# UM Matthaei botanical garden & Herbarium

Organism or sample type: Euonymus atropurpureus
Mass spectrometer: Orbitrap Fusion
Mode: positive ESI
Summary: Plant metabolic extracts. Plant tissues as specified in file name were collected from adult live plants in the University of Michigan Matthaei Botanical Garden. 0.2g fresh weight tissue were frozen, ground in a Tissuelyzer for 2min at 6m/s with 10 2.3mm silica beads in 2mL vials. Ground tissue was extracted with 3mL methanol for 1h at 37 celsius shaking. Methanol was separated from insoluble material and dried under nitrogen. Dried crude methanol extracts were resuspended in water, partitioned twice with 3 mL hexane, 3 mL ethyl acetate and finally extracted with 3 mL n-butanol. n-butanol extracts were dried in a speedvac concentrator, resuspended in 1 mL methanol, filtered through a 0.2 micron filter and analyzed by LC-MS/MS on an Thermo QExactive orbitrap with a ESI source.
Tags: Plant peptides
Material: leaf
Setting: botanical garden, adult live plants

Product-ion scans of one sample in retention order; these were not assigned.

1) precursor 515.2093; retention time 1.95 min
    160.0615:182
    230.0668:68
    285.1082:140
    303.1197:472
    315.1188:117
    333.1299:999
    335.1357:26
    412.1460:27
    479.1896:77
    515.2097:146

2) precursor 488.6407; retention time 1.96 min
    176.0333:28
    185.0386:19
    202.0594:287
    258.0672:52
    267.0725:959
    268.0748:54
    323.0812:13
    332.0857:999
    333.0882:90
    403.1105:28

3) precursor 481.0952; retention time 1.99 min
    136.0618:29
    160.0616:110
    214.0704:38
    297.1088:28
    315.1194:82
    333.1297:28
    351.0673:79
    378.1039:83
    463.1568:66
    481.0948:999

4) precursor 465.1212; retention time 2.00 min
    205.0679:89
    283.0414:23
    303.0495:999
    335.0942:245
    465.1206:595

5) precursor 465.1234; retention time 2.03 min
    205.0681:87
    283.0423:28
    303.0495:999
    335.0943:318
    465.1208:800

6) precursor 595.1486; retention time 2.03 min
    85.0285:51
    127.0386:43
    205.0681:46
    283.0402:40
    287.0537:54
    303.0497:555
    335.0947:312
    413.0646:68
    465.1201:451
    595.1431:999

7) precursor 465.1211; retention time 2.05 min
    205.0680:104
    283.0420:36
    303.0494:726
    335.0941:430
    465.1206:999

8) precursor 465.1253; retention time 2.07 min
    205.0681:108
    283.0421:33
    303.0494:517
    335.0942:428
    465.1208:999

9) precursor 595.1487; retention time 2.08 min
    95.0691:31
    205.0667:48
    303.0497:198
    305.9729:36
    307.9917:29
    320.3617:36
    335.0943:394
    413.0683:48
    465.1201:536
    595.1432:999

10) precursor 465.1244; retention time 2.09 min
    205.0680:109
    283.0420:33
    303.0494:891
    335.0941:413
    465.1206:999

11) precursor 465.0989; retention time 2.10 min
    205.0680:45
    283.0415:19
    303.0495:999
    335.0944:201

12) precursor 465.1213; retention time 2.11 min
    205.0680:60
    283.0415:16
    303.0494:999
    335.0942:260
    465.1207:603

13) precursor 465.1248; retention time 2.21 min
    205.0679:92
    252.2883:12
    283.0416:27
    303.0494:458
    334.6870:17
    334.7383:38
    334.7756:11
    334.8098:14
    335.0943:418
    465.1206:999

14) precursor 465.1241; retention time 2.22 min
    153.1958:13
    205.0679:82
    283.0417:37
    303.0494:365
    334.7667:23
    334.8080:35
    335.0941:395
    422.9003:17
    465.1205:999

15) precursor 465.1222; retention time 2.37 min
    205.0681:133
    283.0420:42
    303.0497:47
    335.0942:390
    465.1207:999

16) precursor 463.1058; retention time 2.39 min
    79.0236:39
    123.0070:35
    136.0620:37
    160.0617:66
    198.0752:35
    283.0403:55
    328.1025:411
    333.0787:236
    340.1248:51
    463.1031:999

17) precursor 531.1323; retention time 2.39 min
    82.9118:21
    129.8454:21
    271.0784:313
    283.0411:36
    334.8024:50
    334.8404:21
    397.2274:22
    401.1047:739
    422.9306:24
    531.1309:999

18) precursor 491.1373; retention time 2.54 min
    143.1859:20
    223.0567:23
    231.0833:187
    283.0424:172
    334.7092:59
    334.7471:34
    361.1096:346
    422.8313:29
    455.4473:26
    491.1367:999

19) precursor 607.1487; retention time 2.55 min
    115.0738:44
    289.0546:41
    315.0683:211
    334.7532:57
    334.7887:130
    334.8480:44
    347.0909:50
    445.0951:44
    477.1223:49
    607.1447:999

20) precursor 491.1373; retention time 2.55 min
    57.9774:19
    73.9867:21
    82.9131:22
    231.0838:188
    283.0416:251
    334.7849:65
    356.3137:25
    361.1100:346
    491.1366:999

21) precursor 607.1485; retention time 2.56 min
    71.0747:36
    210.9801:46
    315.0683:141
    328.9799:49
    334.7591:115
    334.7981:98
    422.9073:63
    607.1438:999

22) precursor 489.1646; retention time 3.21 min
    219.0173:472
    237.0274:555
    239.0589:306
    281.1057:342
    305.1055:843
    323.1159:390
    377.1252:335
    395.1360:294
    413.1471:471
    489.1645:999

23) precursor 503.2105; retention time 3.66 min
    153.0156:18
    201.0365:36
    203.0523:32
    325.1631:13
    331.0634:122
    333.0784:116
    373.1382:18
    373.1828:237
    373.2295:15
    503.2093:999

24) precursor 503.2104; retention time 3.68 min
    153.0154:16
    193.1204:10
    201.0372:40
    203.0523:55
    325.1613:12
    331.0634:101
    333.0789:115
    373.1828:268
    386.6889:8
    503.2092:999

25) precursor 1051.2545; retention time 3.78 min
    85.0288:35
    127.0387:25
    163.0387:858
    243.0498:18
    303.0494:999
    345.0604:32
    581.1134:400
    640.2610:16
    743.1428:50
    746.3114:20

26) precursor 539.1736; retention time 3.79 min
    185.0410:22
    232.0714:22
    329.0833:165
    333.0799:34
    395.1280:30
    409.1837:186
    477.1726:105
    479.1510:59
    529.8371:22
    539.1668:999

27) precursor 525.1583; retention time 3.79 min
    136.0615:38
    161.0592:65
    193.0855:64
    215.0669:129
    233.0784:29
    315.0695:34
    334.7963:32
    363.1042:32
    395.1294:712
    525.1526:999

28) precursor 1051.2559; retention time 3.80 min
    85.0289:51
    127.0394:22
    129.0545:19
    145.0274:18
    145.0486:24
    163.0387:835
    243.0494:18
    303.0495:999
    581.1124:398
    743.1418:42

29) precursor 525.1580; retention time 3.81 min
    73.8895:64
    160.0607:91
    174.9223:63
    193.0851:73
    215.0674:116
    359.0974:69
    395.1282:999
    395.1697:162

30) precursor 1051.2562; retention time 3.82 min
    85.0288:33
    109.0286:17
    127.0393:19
    163.0386:873
    243.0491:22
    303.0493:999
    345.0592:30
    409.3962:17
    581.1113:424
    743.1431:37

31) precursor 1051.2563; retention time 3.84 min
    85.0289:35
    127.0390:26
    129.0538:20
    145.0278:25
    163.0387:766
    248.1276:21
    303.0493:999
    354.0767:21
    581.1125:421
    743.1420:36

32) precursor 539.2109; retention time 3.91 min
    329.0837:55
    331.0632:25
    333.0784:107
    334.8083:17
    334.8416:13
    395.1290:12
    409.1830:135
    477.1742:48
    479.1521:21
    539.2032:999

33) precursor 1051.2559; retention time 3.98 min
    85.0288:33
    127.0389:22
    145.0284:17
    145.0493:16
    163.0387:813
    243.0497:18
    303.0494:999
    345.0600:25
    581.1128:388
    743.1443:39

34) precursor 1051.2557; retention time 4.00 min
    85.0287:34
    109.0285:19
    127.0389:26
    145.0490:17
    163.0387:829
    243.0488:16
    303.0493:999
    345.0598:21
    581.1128:422
    743.1454:53

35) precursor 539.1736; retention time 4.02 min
    185.0424:22
    232.0703:37
    233.0782:22
    267.0844:18
    329.0836:127
    395.1302:34
    409.1826:114
    477.1722:98
    479.1520:42
    539.1699:999

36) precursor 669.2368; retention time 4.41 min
    153.1296:30
    228.1648:33
    334.8536:63
    341.7629:31
    367.0349:63
    409.1824:537
    455.2185:36
    537.9262:39
    539.2089:501
    669.2346:999

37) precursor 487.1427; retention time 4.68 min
    86.0970:14
    153.0153:23
    227.0885:88
    243.1341:12
    283.0419:391
    335.0945:20
    357.1150:380
    371.0580:9
    413.0681:133
    487.1416:999

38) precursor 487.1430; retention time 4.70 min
    86.0971:35
    153.0157:29
    215.1390:16
    227.0888:111
    243.1343:28
    283.0421:353
    333.0784:42
    357.1150:416
    413.0685:212
    487.1417:999

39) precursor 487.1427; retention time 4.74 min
    153.0155:31
    227.0887:95
    283.0420:333
    333.0789:199
    335.0943:30
    357.1149:375
    371.0558:16
    413.0686:331
    413.1237:19
    487.1417:999

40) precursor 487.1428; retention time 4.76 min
    86.0970:19
    153.0154:29
    227.0886:93
    243.1340:16
    283.0420:318
    333.0787:240
    335.0951:102
    357.1150:392
    413.0682:248
    487.1418:999

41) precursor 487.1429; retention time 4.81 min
    86.0969:25
    100.1124:18
    153.0157:25
    227.0880:61
    283.0420:313
    299.1021:18
    333.0785:28
    357.1150:366
    413.0683:383
    487.1424:999

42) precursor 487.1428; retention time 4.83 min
    86.0967:9
    100.1121:11
    153.0157:35
    227.0885:64
    283.0421:339
    325.0566:10
    343.0630:11
    357.1148:347
    413.0683:457
    487.1418:999

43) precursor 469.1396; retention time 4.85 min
    245.0825:52
    263.0950:236
    265.0729:79
    281.1050:57
    305.1058:200
    307.0845:305
    323.1139:62
    325.0956:122
    349.0953:244
    469.1376:999

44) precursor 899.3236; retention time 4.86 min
    104.0988:44
    271.8250:46
    303.0497:137
    307.0856:49
    325.0964:67
    349.0948:150
    430.0172:48
    469.1371:999
    747.6533:74

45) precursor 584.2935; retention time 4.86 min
    136.0617:765
    250.1287:105
    259.1180:68
    376.1605:152
    394.1711:289
    438.1612:321
    453.1714:274
    454.1757:999
    540.3025:75
    584.2914:463

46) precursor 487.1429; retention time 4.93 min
    153.0152:37
    181.0598:16
    227.0884:64
    283.0419:572
    328.1291:11
    337.4167:9
    343.0687:7
    357.1150:313
    413.0684:606
    487.1420:999

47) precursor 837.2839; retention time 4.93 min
    163.1114:55
    169.0861:61
    181.1230:40
    191.1067:48
    227.1281:91
    303.0494:999
    345.0600:43
    413.1208:55
    645.1774:116
    691.1829:104

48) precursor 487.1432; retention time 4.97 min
    153.0155:42
    227.0886:92
    276.1359:19
    283.0420:659
    294.1448:26
    353.1025:21
    357.1143:377
    413.0685:647
    451.2283:49
    487.1416:999

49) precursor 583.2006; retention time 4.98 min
    120.0809:312
    186.1236:340
    205.0972:122
    214.1187:268
    223.1069:83
    291.1214:205
    333.0774:138
    370.1758:153
    453.1721:894
    583.1976:999

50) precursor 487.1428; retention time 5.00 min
    86.0966:17
    153.0155:55
    227.0892:74
    237.1236:16
    265.1178:24
    283.0419:689
    357.1141:213
    371.1455:23
    413.0682:743
    487.1414:999

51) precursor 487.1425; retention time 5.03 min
    153.0155:37
    183.0763:14
    227.0886:95
    242.0639:16
    283.0419:640
    357.1137:240
    371.1436:36
    413.0682:799
    441.1605:16
    487.1415:999

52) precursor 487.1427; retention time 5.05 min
    153.0157:45
    227.0885:91
    242.0654:32
    265.0514:67
    283.0414:654
    325.0720:34
    357.1145:288
    371.1444:39
    413.0683:939
    487.1417:999

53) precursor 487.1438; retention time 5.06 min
    227.0880:105
    242.0660:63
    265.0516:217
    283.0400:502
    307.0604:56
    325.0716:130
    357.1150:330
    371.1443:90
    413.0682:609
    487.1405:999

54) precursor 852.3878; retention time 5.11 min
    97.9037:50
    127.0392:82
    145.0496:46
    275.9136:41
    406.2607:96
    424.2654:244
    442.2786:999
    604.3270:73
    690.3314:179
    852.3901:68

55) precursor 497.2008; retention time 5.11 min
    82.9319:26
    209.1520:28
    244.0945:35
    367.2108:143
    379.1581:57
    411.1948:40
    453.2084:361
    497.1953:999

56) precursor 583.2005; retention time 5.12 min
    90.9371:24
    139.9006:28
    188.8416:24
    203.0514:82
    291.1197:166
    315.0670:62
    333.0774:110
    409.1809:89
    453.1723:977
    583.1971:999

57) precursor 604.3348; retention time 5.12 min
    85.0289:48
    156.0650:320
    158.0809:67
    334.8847:59
    334.9200:58
    380.2464:51
    406.2582:182
    424.2684:329
    442.2791:999
    604.3270:124

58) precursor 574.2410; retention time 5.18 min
    207.0917:71
    219.0919:42
    235.0862:188
    237.1023:283
    263.0814:50
    366.1810:63
    378.1813:101
    394.1753:999
    396.1913:218
    415.1488:100

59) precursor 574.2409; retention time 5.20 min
    147.0443:56
    156.0808:63
    221.1074:60
    235.0863:198
    237.1022:315
    278.1013:76
    378.1809:119
    394.1755:999
    396.1910:243
    415.1500:93

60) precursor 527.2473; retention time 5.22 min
    245.0630:101
    263.1993:69
    271.0402:60
    279.1941:155
    287.0371:352
    289.0529:594
    301.0967:117
    397.2551:999
    483.2555:85
    527.2513:817

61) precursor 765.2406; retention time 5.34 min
    137.0596:292
    147.0439:999
    161.0596:85
    175.0751:143
    187.0750:47
    199.0756:52
    279.1011:52
    291.1018:66
    311.1267:219
    323.1276:127

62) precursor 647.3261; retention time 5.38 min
    72.9426:27
    235.0845:31
    237.1018:40
    319.1194:32
    399.2715:128
    467.1705:58
    603.3336:440
    641.0037:39
    644.0732:34
    647.3231:999

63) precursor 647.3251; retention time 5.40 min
    53.0186:18
    83.0729:20
    399.2716:167
    464.0961:23
    561.3223:57
    585.3192:30
    603.3334:487
    619.6083:25
    647.3246:999

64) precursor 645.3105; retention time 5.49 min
    167.0705:52
    305.9200:44
    334.9013:76
    334.9411:124
    339.6816:47
    397.2560:999
    506.2810:46
    515.2814:81
    601.3160:272
    645.3079:985

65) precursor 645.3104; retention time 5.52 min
    82.9236:39
    174.2097:36
    334.9584:103
    335.0006:92
    397.2548:128
    425.3994:47
    515.2837:84
    559.3083:58
    601.3184:576
    645.3090:999

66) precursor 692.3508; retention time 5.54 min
    85.0288:64
    127.0390:91
    156.0654:111
    334.9614:93
    335.0021:55
    384.2375:62
    408.2727:119
    426.2838:367
    444.2951:999
    692.3491:70

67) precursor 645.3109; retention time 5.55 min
    123.8328:43
    235.1852:38
    334.9507:97
    334.9938:131
    388.1081:40
    397.2572:93
    515.2762:48
    601.3188:551
    627.2941:57
    645.3076:999

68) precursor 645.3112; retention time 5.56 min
    163.0397:56
    224.8586:62
    334.9419:79
    334.9811:163
    396.2421:48
    397.2552:126
    486.1036:53
    559.3025:59
    601.3179:605
    645.3076:999

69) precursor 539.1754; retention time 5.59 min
    216.0764:31
    227.0546:27
    291.1181:58
    319.1134:31
    334.9631:44
    335.0004:99
    335.0618:32
    453.1736:156
    495.1821:999
    539.1717:647

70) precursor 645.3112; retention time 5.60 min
    82.9179:51
    298.6983:37
    334.9954:140
    335.0591:52
    397.2573:120
    428.0646:49
    559.2979:43
    601.3187:555
    605.3636:39
    645.3079:999

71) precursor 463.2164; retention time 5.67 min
    205.0680:271
    224.7418:7
    271.7666:8
    281.1351:21
    333.1886:9
    334.9886:10
    335.0305:22
    335.0932:114
    423.2001:7
    463.2143:999

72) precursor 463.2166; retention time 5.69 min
    82.9198:17
    152.8946:12
    205.0681:298
    281.1344:28
    335.0197:26
    335.0956:147
    355.1933:13
    423.1957:13
    423.2498:14
    463.2142:999

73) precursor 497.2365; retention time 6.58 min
    243.0469:114
    245.0632:47
    271.0410:37
    287.0369:568
    289.0526:599
    379.1721:71
    411.2366:42
    423.1620:658
    453.2446:183
    497.2347:999

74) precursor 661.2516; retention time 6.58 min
    190.8019:54
    334.9913:200
    335.0731:59
    423.1896:82
    446.8913:58
    451.2852:69
    559.2196:106
    619.2377:999
    661.2476:571

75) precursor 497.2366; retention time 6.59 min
    243.0466:124
    287.0370:563
    289.0522:759
    335.0432:109
    335.0945:77
    379.1709:89
    423.1615:809
    423.2487:68
    453.2436:242
    497.2346:999

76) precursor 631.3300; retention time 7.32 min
    334.9332:87
    334.9663:115
    334.9999:82
    373.1832:690
    432.1104:66
    479.2597:73
    503.2097:302
    557.2570:102
    567.4679:68
    631.3306:999

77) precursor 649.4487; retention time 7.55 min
    131.1065:52
    177.0882:931
    193.1194:360
    207.0986:556
    223.1299:999
    253.1403:613
    269.1716:83
    283.1510:38
    299.1823:91
    369.2238:59

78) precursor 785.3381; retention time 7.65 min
    124.9998:14
    184.0732:800
    185.0767:104
    533.2540:15
    561.2491:8
    593.2753:75
    621.2699:40
    725.3170:32
    785.3383:999

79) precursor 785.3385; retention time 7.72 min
    124.9999:18
    184.0732:999
    185.0767:128
    593.2760:25
    621.2700:27
    725.3190:11
    785.3396:362

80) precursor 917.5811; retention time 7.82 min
    503.2443:216
    551.2701:268
    552.2794:258
    565.2435:356
    579.2631:646
    607.2551:364
    621.2580:279
    639.2761:999
    885.5517:363
    917.5719:504

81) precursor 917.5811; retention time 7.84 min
    503.2433:209
    551.2705:227
    552.2794:244
    565.2438:276
    579.2625:647
    607.2543:392
    621.2560:262
    639.2776:999
    885.5502:402
    917.5728:510

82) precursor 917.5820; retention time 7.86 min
    503.2445:211
    551.2704:258
    552.2656:250
    565.2441:352
    579.2623:642
    607.2545:437
    621.2521:279
    639.2773:999
    885.5506:384
    917.5736:539

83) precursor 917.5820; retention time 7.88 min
    503.2444:195
    551.2707:243
    552.2649:240
    565.2444:336
    579.2626:615
    607.2545:370
    621.2579:278
    639.2778:999
    885.5502:384
    917.5714:502

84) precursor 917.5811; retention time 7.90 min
    503.2440:232
    551.2685:251
    552.2662:233
    565.2445:312
    579.2623:666
    607.2543:427
    621.2591:272
    639.2789:999
    885.5509:419
    917.5730:485

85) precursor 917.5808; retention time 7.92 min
    503.2430:214
    551.2681:275
    552.2791:284
    565.2442:308
    579.2615:624
    607.2542:403
    621.2611:256
    639.2803:999
    885.5505:387
    917.5740:483

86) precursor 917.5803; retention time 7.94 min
    503.2442:226
    551.2689:266
    552.2786:263
    565.2440:306
    579.2617:615
    607.2543:405
    621.2659:260
    639.2802:999
    885.5500:370
    917.5753:492

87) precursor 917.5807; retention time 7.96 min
    503.2434:225
    551.2698:252
    552.2787:285
    565.2441:338
    579.2618:663
    607.2540:467
    621.2654:275
    639.2795:999
    885.5518:398
    917.5747:527

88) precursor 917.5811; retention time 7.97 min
    503.2436:222
    551.2675:286
    552.2676:240
    565.2434:363
    579.2617:650
    607.2544:447
    621.2606:293
    639.2803:999
    885.5505:399
    917.5748:539

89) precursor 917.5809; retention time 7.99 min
    503.2443:203
    551.2703:233
    552.2773:272
    565.2433:337
    579.2617:657
    607.2550:437
    621.2646:258
    639.2805:999
    885.5514:401
    917.5740:565

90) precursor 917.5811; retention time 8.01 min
    503.2435:228
    551.2679:297
    552.2765:275
    565.2444:339
    579.2615:653
    607.2546:413
    621.2648:275
    639.2800:999
    885.5500:436
    917.5742:568

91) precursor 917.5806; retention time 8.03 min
    503.2438:220
    551.2675:257
    552.2780:263
    565.2443:331
    579.2613:631
    607.2538:419
    621.2677:256
    639.2806:999
    885.5508:364
    917.5737:487

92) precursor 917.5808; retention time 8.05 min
    503.2445:206
    551.2675:309
    552.2777:287
    565.2437:383
    579.2610:750
    607.2542:448
    621.2686:283
    639.2806:999
    885.5511:403
    917.5748:603

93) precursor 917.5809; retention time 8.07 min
    503.2430:208
    551.2683:229
    552.2776:295
    565.2444:317
    579.2618:691
    607.2543:454
    621.2698:271
    639.2805:999
    885.5511:410
    917.5742:554

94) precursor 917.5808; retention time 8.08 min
    503.2450:178
    551.2684:262
    552.2775:282
    565.2438:320
    579.2618:635
    607.2547:409
    621.2690:278
    639.2808:999
    885.5511:366
    917.5734:508

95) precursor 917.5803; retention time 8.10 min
    503.2435:248
    551.2690:289
    552.2785:288
    565.2443:383
    579.2617:723
    607.2548:459
    621.2675:286
    639.2806:999
    885.5497:388
    917.5738:517

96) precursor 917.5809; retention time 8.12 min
    503.2432:211
    551.2687:239
    552.2774:252
    565.2441:318
    579.2615:677
    607.2542:420
    621.2691:267
    639.2808:999
    885.5513:418
    917.5750:507

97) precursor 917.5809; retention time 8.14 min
    503.2435:191
    551.2682:273
    552.2787:265
    565.2438:304
    579.2614:651
    607.2548:405
    621.2689:274
    639.2810:999
    885.5508:380
    917.5734:522

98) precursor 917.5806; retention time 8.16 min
    503.2441:210
    551.2686:261
    552.2784:267
    565.2440:331
    579.2617:711
    607.2542:416
    621.2656:264
    639.2806:999
    885.5510:380
    917.5741:496

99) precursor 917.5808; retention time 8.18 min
    503.2436:238
    551.2675:288
    552.2780:270
    565.2437:341
    579.2613:734
    607.2542:420
    621.2682:253
    639.2803:999
    885.5508:451
    917.5747:531

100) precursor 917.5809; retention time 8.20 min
    503.2428:220
    551.2675:272
    552.2775:280
    565.2438:305
    579.2615:666
    607.2542:419
    621.2701:267
    639.2804:999
    885.5507:380
    917.5743:474
